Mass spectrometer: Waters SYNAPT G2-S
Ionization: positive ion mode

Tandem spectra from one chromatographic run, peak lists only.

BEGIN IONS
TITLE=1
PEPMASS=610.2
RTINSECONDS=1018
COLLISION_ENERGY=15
73.0 9
147.1 33
147.2 6
148.1 12
149.0 6
174.3 5
206.7 6
221.1 24
221.1 10
222.1 8
235.1 7
265.0 8
267.0 100
268.0 15
269.0 5
269.0 15
277.3 5
281.0 16
281.0 51
282.0 17
282.1 6
283.0 11
285.0 8
285.0 5
288.0 5
355.1 79
356.1 41
357.1 15
357.1 7
368.4 5
401.0 22
401.0 11
402.0 6
415.0 5
426.9 5
610.2 9
END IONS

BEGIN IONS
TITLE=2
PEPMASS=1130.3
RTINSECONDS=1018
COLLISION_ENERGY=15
73.0 6
142.0 7
147.1 23
207.0 40
208.0 10
209.0 8
221.1 68
222.1 21
223.1 7
267.0 20
281.0 69
282.0 43
283.0 16
341.0 44
342.0 27
343.0 13
355.1 100
356.1 9
356.1 46
357.1 36
358.1 6
401.0 10
415.0 11
417.0 7
429.1 59
430.1 51
431.1 41
432.1 11
504.1 6
1003.6 6
1056.3 9
1058.3 6
1113.3 5
1128.3 11
1130.3 22
1130.3 68
END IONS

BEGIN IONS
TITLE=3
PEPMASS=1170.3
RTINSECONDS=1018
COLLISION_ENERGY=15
126.6 42
246.6 29
316.1 36
343.9 29
394.2 28
414.2 80
472.3 33
506.1 28
511.8 39
514.5 62
571.2 57
593.8 46
606.1 42
639.6 48
660.1 33
685.2 54
717.6 100
746.5 62
774.8 39
777.1 74
777.9 64
850.7 39
858.7 71
878.0 28
897.9 57
904.1 35
908.6 55
947.3 33
961.1 29
977.0 52
977.4 33
1102.1 65
1142.9 43
1162.0 48
1170.3 75
1170.3 99
END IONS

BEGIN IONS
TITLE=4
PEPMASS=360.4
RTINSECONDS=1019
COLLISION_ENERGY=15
58.1 5
91.1 22
108.0 2
219.2 3
234.7 3
237.7 4
249.9 2
265.2 3
268.3 22
268.3 7
269.3 6
279.1 3
286.7 12
293.8 6
313.0 4
350.3 3
351.4 3
360.2 2
360.3 35
360.4 100
END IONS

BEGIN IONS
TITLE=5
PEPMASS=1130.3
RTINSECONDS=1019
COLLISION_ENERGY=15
73.0 9
147.1 12
148.1 5
207.0 27
209.0 7
221.1 73
222.1 14
267.0 13
281.0 70
282.0 38
283.0 17
295.1 8
341.0 53
342.0 17
343.0 12
343.0 5
355.1 87
356.1 47
357.1 34
358.1 6
401.0 5
402.0 7
415.0 15
416.0 11
417.0 9
429.1 63
430.1 32
431.1 10
431.1 18
432.1 4
432.1 5
503.1 9
504.1 6
505.1 5
1114.3 4
1130.3 100
END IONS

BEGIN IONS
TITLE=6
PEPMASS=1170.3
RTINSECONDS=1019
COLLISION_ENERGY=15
55.8 29
135.4 37
142.4 54
154.6 33
267.0 35
371.2 40
406.1 83
409.9 63
439.3 42
469.8 42
588.0 27
663.7 100
666.9 33
671.2 56
675.4 38
679.9 77
683.1 38
694.7 94
716.1 40
776.8 56
777.1 27
788.4 79
892.8 37
928.5 29
933.1 44
1086.7 35
1117.1 35
1139.0 37
1170.3 85
1170.3 31
END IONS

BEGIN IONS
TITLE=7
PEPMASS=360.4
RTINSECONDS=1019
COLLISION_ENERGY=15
65.0 7
69.8 8
91.1 29
139.0 7
151.1 3
268.3 17
279.1 7
280.7 3
308.6 3
318.1 7
323.1 4
331.7 9
345.6 6
356.2 4
360.4 100
360.7 9
END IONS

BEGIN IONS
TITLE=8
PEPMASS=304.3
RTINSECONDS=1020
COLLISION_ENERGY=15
58.2 18
63.9 20
65.1 18
70.8 34
73.0 18
73.9 23
94.9 18
109.1 31
110.3 23
116.4 18
120.3 35
123.4 27
135.1 34
145.7 21
149.9 17
162.3 55
166.3 21
170.3 22
171.9 17
172.4 31
180.6 23
185.0 17
199.4 17
212.2 100
238.1 24
245.9 22
251.0 28
253.8 27
269.2 17
274.9 19
286.3 33
287.5 34
289.6 18
294.2 17
304.1 17
304.3 60
END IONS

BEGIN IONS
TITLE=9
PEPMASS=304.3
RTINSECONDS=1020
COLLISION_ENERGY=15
75.4 20
81.4 21
91.1 41
155.5 20
185.7 34
193.2 31
197.0 11
202.2 27
212.2 24
212.2 100
213.2 15
213.2 15
216.3 23
223.8 18
229.2 14
242.0 20
251.0 13
267.0 13
274.7 15
279.4 30
295.6 25
300.9 11
304.3 52
304.3 15
END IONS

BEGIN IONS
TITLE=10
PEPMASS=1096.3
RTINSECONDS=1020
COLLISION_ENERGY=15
96.5 49
151.8 24
171.6 25
172.3 27
186.3 30
201.9 28
211.7 26
259.0 23
359.1 28
375.7 24
393.4 24
403.8 37
434.3 31
464.4 23
517.0 28
523.0 27
577.2 30
598.1 26
644.6 29
657.6 33
659.1 24
696.1 27
713.4 26
794.9 24
872.2 29
898.9 28
930.2 29
939.1 37
948.7 25
1011.3 24
1024.3 26
1054.3 70
1055.3 54
1056.3 100
1082.9 48
1096.3 53
END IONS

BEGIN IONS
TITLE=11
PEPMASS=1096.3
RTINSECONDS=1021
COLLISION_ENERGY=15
77.8 34
87.7 43
116.2 34
121.3 86
128.9 100
315.1 38
352.1 35
386.2 47
404.1 39
404.7 35
412.8 52
429.1 44
430.9 43
444.3 34
464.8 48
470.4 47
522.6 58
553.4 48
571.2 70
679.6 35
684.0 56
684.9 42
693.4 47
703.7 65
717.0 54
722.8 53
750.3 35
816.2 58
844.7 44
895.1 41
911.9 67
930.5 56
935.7 62
1034.9 53
1083.4 46
1096.3 72
END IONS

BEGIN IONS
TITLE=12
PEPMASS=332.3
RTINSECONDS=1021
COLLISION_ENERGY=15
51.3 2
57.0 3
63.2 3
64.9 2
90.0 2
91.1 21
92.1 4
96.7 2
118.9 3
123.0 3
138.9 2
141.0 2
147.0 3
157.0 3
163.4 2
167.8 2
169.7 2
191.0 5
201.0 5
204.4 2
207.2 3
217.2 2
219.4 2
221.3 2
226.8 3
238.8 2
240.3 37
241.3 4
241.3 2
243.2 3
244.2 3
250.7 2
288.5 7
292.9 4
313.3 2
332.3 100
END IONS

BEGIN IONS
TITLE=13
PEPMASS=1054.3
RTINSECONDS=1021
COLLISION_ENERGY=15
73.0 9
147.1 8
147.1 4
207.0 25
208.0 5
221.1 74
222.1 6
223.1 3
267.0 9
268.0 5
281.0 100
282.0 22
283.0 11
295.1 6
296.1 3
327.0 6
341.0 42
342.0 9
355.1 97
356.1 26
357.1 9
402.0 5
402.6 4
415.0 8
416.0 4
416.0 3
429.1 40
430.1 13
431.1 5
503.1 19
504.1 4
504.1 11
1037.3 4
1054.3 37
END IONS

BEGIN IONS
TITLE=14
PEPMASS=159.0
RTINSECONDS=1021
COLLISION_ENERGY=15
55.2 84
75.1 63
79.2 75
101.0 61
107.9 100
END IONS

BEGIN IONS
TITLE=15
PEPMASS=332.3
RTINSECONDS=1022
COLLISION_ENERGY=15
91.1 25
92.1 3
123.0 3
138.1 2
138.9 11
157.0 5
167.1 2
168.2 3
178.0 2
191.0 3
202.3 2
209.0 2
219.0 2
234.8 2
235.0 2
240.3 48
241.2 2
241.3 14
241.4 5
251.0 2
261.1 3
262.0 3
291.8 2
325.1 2
332.3 100
END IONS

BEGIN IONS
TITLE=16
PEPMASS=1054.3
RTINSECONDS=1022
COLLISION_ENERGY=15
73.0 10
147.1 10
207.0 16
221.1 58
267.0 13
281.0 77
282.0 8
282.0 5
283.0 8
295.1 5
327.0 6
327.0 4
341.0 45
342.0 4
342.0 12
343.0 3
355.1 100
356.1 30
357.1 15
415.0 8
416.0 6
429.1 36
430.1 21
431.1 10
458.9 3
503.1 5
504.1 3
1054.3 50
END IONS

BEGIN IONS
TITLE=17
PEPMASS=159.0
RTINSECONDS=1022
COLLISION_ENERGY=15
88.3 100
97.0 100
115.7 92
117.0 84
159.0 96
END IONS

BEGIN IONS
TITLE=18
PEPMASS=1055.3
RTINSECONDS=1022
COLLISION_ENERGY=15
73.0 7
147.1 12
166.9 5
175.3 4
207.0 22
208.0 4
221.1 51
222.1 10
223.1 5
225.0 6
234.5 4
267.0 28
268.0 7
281.0 100
282.0 23
283.0 7
295.1 6
325.0 5
327.0 5
341.0 38
342.0 9
355.1 90
356.1 52
357.1 25
358.1 7
415.0 21
416.0 8
429.1 27
430.1 14
503.1 5
505.1 7
722.1 5
791.0 4
936.0 4
1019.3 4
1055.3 33
END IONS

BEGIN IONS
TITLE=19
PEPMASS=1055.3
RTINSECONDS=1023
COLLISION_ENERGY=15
73.0 8
147.1 12
148.1 3
207.0 29
221.1 44
222.1 9
223.1 4
223.1 6
267.0 11
268.0 6
281.0 67
282.0 30
283.0 8
299.1 3
327.0 4
341.0 32
342.0 5
342.0 9
343.0 6
355.1 100
356.1 12
356.1 28
357.1 22
357.1 5
369.1 5
401.0 3
402.0 4
415.0 4
416.0 3
429.1 25
430.1 15
431.1 8
460.9 4
503.1 9
504.1 9
1055.3 46
END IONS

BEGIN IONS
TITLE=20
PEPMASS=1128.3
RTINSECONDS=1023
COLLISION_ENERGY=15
73.0 7
147.1 7
207.0 26
221.1 44
222.1 7
267.0 17
281.0 76
282.0 16
283.0 4
295.1 6
327.0 4
341.0 43
342.0 13
343.0 4
355.1 100
356.1 35
357.1 9
369.1 7
401.0 3
415.0 9
429.1 55
430.1 22
431.1 14
503.1 14
504.1 4
1128.3 51
END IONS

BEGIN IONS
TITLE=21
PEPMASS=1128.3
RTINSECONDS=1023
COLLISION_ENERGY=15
73.0 8
147.1 10
148.1 6
149.0 3
207.0 27
208.0 3
221.1 51
222.1 6
223.1 4
267.0 17
268.0 3
281.0 79
282.0 11
283.0 6
295.1 8
327.0 5
341.0 50
342.0 7
343.0 5
355.1 100
356.1 29
356.1 8
357.1 7
401.0 9
415.0 11
416.0 4
429.1 79
430.1 20
431.1 11
503.1 10
503.1 4
504.1 7
505.1 3
1111.3 3
1112.3 5
1128.3 56
END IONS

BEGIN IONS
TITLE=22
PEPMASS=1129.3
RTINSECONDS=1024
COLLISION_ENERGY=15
73.0 5
147.1 18
207.0 26
208.0 3
221.1 77
222.1 21
223.1 13
267.0 10
281.0 74
282.0 29
283.0 8
295.1 10
296.1 4
341.0 48
342.0 17
343.0 12
355.1 100
356.1 40
357.1 8
357.1 16
359.1 3
369.1 5
415.0 15
416.0 7
429.1 60
430.1 36
431.1 22
432.1 3
503.1 9
504.1 8
1041.2 3
1054.3 4
1097.3 3
1129.3 76
END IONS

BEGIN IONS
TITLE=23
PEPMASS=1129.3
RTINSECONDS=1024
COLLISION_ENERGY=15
73.0 3
147.1 9
207.0 31
208.0 7
221.1 61
222.1 10
223.1 5
267.0 12
268.0 4
281.0 83
282.0 16
283.0 10
295.1 9
327.0 5
341.0 51
342.0 13
343.0 6
355.1 100
356.1 34
357.1 16
357.1 4
358.1 3
401.0 5
415.0 9
416.0 4
417.0 3
429.1 60
430.1 20
431.1 20
432.1 4
470.5 3
503.1 10
504.1 5
505.1 8
1114.3 5
1129.3 62
END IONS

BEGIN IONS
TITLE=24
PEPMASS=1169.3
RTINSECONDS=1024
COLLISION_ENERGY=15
65.8 21
67.4 24
76.5 23
96.0 19
130.3 19
287.4 31
304.2 26
316.5 24
329.4 20
415.1 22
612.8 24
671.6 19
679.0 24
723.0 28
749.8 29
764.9 21
858.8 24
860.3 22
864.2 22
870.2 21
1040.3 24
1054.3 25
1054.3 24
1055.3 25
1056.3 23
1083.5 20
1128.3 100
1129.3 25
1129.3 38
1130.3 77
1130.3 39
1131.3 76
1132.3 44
1133.3 40
1169.3 27
1169.3 24
END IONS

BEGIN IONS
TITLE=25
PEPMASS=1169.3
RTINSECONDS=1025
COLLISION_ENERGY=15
50.5 29
369.7 21
375.1 17
388.5 17
406.2 17
434.4 28
444.2 15
451.2 21
473.5 16
475.1 15
489.5 14
500.4 14
564.7 22
585.0 18
591.9 19
615.1 23
615.4 40
633.1 21
654.4 18
669.5 13
768.0 17
778.9 26
809.8 29
818.3 29
825.2 16
825.2 15
867.5 15
867.5 17
933.6 17
938.9 14
958.9 21
986.2 24
1005.5 14
1119.4 14
1129.5 16
1169.3 100
END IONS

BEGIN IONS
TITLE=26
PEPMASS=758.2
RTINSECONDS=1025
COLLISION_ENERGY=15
73.0 7
84.0 7
144.5 4
147.1 32
191.4 5
199.5 7
207.0 24
221.1 47
267.0 10
281.0 100
282.0 31
283.0 7
325.0 7
327.0 17
328.0 9
341.0 30
341.0 17
342.0 12
343.0 9
355.1 5
355.1 21
406.1 4
415.0 10
415.0 21
416.0 8
429.1 14
429.1 4
430.1 10
469.7 6
483.0 6
503.1 9
505.1 5
505.8 4
669.1 4
753.4 4
758.2 27
END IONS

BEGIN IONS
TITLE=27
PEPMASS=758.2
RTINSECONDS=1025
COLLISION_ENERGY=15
147.1 24
207.0 18
208.0 3
221.1 20
222.1 9
239.7 4
263.7 3
267.0 6
281.0 100
282.0 20
282.0 12
283.0 6
283.0 8
326.0 4
327.0 7
329.0 5
341.0 38
341.6 5
342.0 16
343.0 10
355.1 19
356.1 4
356.1 7
357.1 3
415.0 16
429.1 18
430.1 4
503.1 11
504.1 6
504.1 4
505.1 9
534.9 3
584.4 4
609.2 3
758.2 5
758.2 19
END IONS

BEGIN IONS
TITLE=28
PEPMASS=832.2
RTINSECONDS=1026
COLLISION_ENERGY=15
80.2 9
86.8 10
88.7 8
99.2 8
133.3 7
147.1 30
207.0 25
221.1 49
222.1 10
267.0 30
281.0 63
281.0 26
282.0 18
283.0 12
328.0 10
341.0 13
345.1 7
355.1 100
356.1 41
357.1 14
367.5 11
401.0 22
402.0 8
415.0 16
416.0 8
428.9 8
434.0 11
504.1 8
504.2 7
550.4 7
562.3 14
570.5 7
646.7 8
790.0 7
829.1 7
832.2 37
END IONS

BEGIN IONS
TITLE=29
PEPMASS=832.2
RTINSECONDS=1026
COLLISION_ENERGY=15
73.0 12
147.1 24
177.1 5
207.0 20
221.1 47
222.1 17
222.1 12
267.0 21
268.0 6
281.0 80
282.0 17
282.1 8
283.0 14
300.3 6
325.0 7
325.2 6
327.0 15
328.0 8
341.0 5
341.0 10
342.0 14
350.6 7
355.1 100
356.1 34
357.1 50
376.6 6
401.0 7
415.0 12
429.1 13
504.1 7
616.9 8
642.6 6
668.9 8
787.1 8
832.2 31
832.2 7
END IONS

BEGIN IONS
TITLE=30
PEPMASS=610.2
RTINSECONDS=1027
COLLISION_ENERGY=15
53.5 7
113.6 9
147.1 25
149.0 6
207.0 6
207.0 6
221.1 47
234.2 9
235.8 7
237.1 8
251.0 11
267.0 86
268.0 19
269.0 11
281.0 51
282.0 16
283.0 10
327.0 9
355.1 100
356.1 46
357.1 13
357.1 14
391.4 6
401.0 7
401.0 17
402.0 11
415.0 13
424.6 9
443.4 7
448.1 6
455.1 6
488.4 6
522.1 7
554.7 19
580.1 7
610.2 7
END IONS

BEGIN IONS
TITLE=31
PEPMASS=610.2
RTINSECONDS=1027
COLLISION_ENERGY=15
72.6 4
73.0 8
147.1 9
195.2 8
201.3 4
221.1 38
222.1 5
223.1 4
265.0 5
267.0 47
268.0 5
269.0 9
270.7 4
281.0 57
282.0 14
283.0 6
291.8 4
304.0 4
312.4 4
327.0 21
328.0 7
355.1 100
356.1 38
357.1 15
384.9 6
401.0 15
402.0 4
402.0 9
450.0 4
469.4 5
490.0 9
497.7 7
577.1 4
603.9 5
610.2 8
610.2 13
END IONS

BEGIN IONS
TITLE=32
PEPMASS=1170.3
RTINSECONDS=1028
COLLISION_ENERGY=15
65.0 20
91.8 26
135.5 19
203.4 22
218.3 20
292.4 25
358.1 23
368.5 21
397.9 22
427.3 23
436.0 25
487.2 22
529.5 19
641.1 22
715.6 22
720.7 19
731.8 28
744.5 34
787.8 32
805.5 23
870.6 20
887.5 19
1002.2 21
1054.3 50
1055.3 21
1056.3 28
1115.7 21
1128.3 38
1129.3 61
1130.3 84
1131.3 37
1131.3 46
1132.3 33
1133.3 21
1139.7 21
1170.3 100
END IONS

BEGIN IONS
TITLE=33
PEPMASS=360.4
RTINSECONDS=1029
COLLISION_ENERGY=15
80.8 3
91.1 13
91.1 3
94.1 3
98.7 6
98.9 3
107.5 8
114.3 5
119.1 8
128.9 3
138.1 3
141.4 8
144.3 7
145.4 4
172.3 10
175.1 4
179.5 3
183.0 7
184.0 5
190.0 6
191.0 3
207.0 6
220.3 10
223.9 4
243.6 4
246.0 5
262.3 4
264.8 3
268.3 39
269.3 10
283.7 5
328.0 7
346.1 4
347.3 4
360.4 100
360.4 4
END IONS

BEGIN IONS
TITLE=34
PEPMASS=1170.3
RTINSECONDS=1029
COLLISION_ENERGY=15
69.1 15
85.9 15
265.0 18
274.9 39
362.4 15
364.7 16
414.6 16
429.6 38
442.9 16
552.1 73
579.1 15
580.6 34
630.4 15
637.1 46
674.6 18
675.9 33
677.4 40
718.6 25
720.2 80
737.1 29
738.4 21
799.6 16
800.1 20
820.1 27
836.0 21
856.7 20
864.7 17
946.0 28
966.9 17
1009.7 20
1087.1 25
1131.4 43
1134.5 32
1160.8 31
1170.3 18
1170.3 100
END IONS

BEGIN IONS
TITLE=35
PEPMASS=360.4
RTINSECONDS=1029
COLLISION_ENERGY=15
58.0 3
80.8 3
83.2 3
91.1 17
91.1 8
115.5 3
184.3 4
190.1 3
236.2 3
238.9 4
247.4 4
268.3 48
269.3 14
270.3 3
270.3 5
273.8 6
279.1 7
299.7 3
321.0 5
328.0 2
329.0 4
343.0 5
356.5 2
358.5 4
360.4 100
END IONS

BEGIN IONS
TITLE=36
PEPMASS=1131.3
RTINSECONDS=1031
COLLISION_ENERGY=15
73.0 19
147.1 35
207.0 30
208.0 8
208.0 9
221.1 57
222.1 37
268.0 12
281.0 73
282.0 14
282.0 14
283.0 23
283.1 8
327.0 9
341.0 49
342.0 25
343.0 32
344.0 8
355.1 100
356.1 61
357.1 64
358.1 13
415.0 18
429.1 10
429.1 26
430.1 23
431.1 31
432.1 12
432.1 10
490.0 10
503.1 8
504.1 14
505.1 20
1113.3 15
1131.3 85
1131.3 26
END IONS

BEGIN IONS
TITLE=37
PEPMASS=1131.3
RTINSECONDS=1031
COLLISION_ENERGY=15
73.0 9
147.1 17
207.0 38
208.0 7
221.1 99
222.1 18
222.1 22
224.1 6
267.0 7
281.0 100
282.0 16
282.1 9
283.0 15
283.0 21
284.0 7
341.0 38
342.0 25
343.0 26
355.1 88
356.1 78
357.1 70
358.1 17
371.1 12
415.0 24
416.0 9
417.0 7
429.1 54
430.1 43
430.1 13
431.1 48
432.1 10
432.1 6
433.1 8
489.0 7
504.1 10
1131.3 79
END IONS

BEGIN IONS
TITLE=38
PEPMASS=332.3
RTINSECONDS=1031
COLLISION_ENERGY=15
50.8 2
54.5 1
55.5 2
58.1 2
69.8 2
75.0 1
77.2 2
91.1 21
93.4 2
94.4 1
97.3 2
112.4 2
113.1 1
114.9 2
135.5 2
138.9 3
139.0 4
145.0 2
157.0 1
165.0 1
166.8 1
169.7 2
175.1 2
191.0 1
195.8 4
199.1 2
229.5 2
240.3 36
241.3 8
248.5 2
261.1 2
270.3 3
276.0 2
277.7 1
289.4 2
332.3 100
END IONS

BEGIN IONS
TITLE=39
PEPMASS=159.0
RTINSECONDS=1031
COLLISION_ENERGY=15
69.9 100
72.2 46
101.0 31
103.0 44
111.0 52
117.0 46
END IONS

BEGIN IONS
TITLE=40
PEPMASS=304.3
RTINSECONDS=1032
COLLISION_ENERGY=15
89.7 19
91.1 10
117.0 21
132.7 24
167.8 12
200.0 14
202.0 14
212.2 100
213.2 79
241.4 14
264.5 18
280.3 32
282.7 11
299.1 21
304.3 49
END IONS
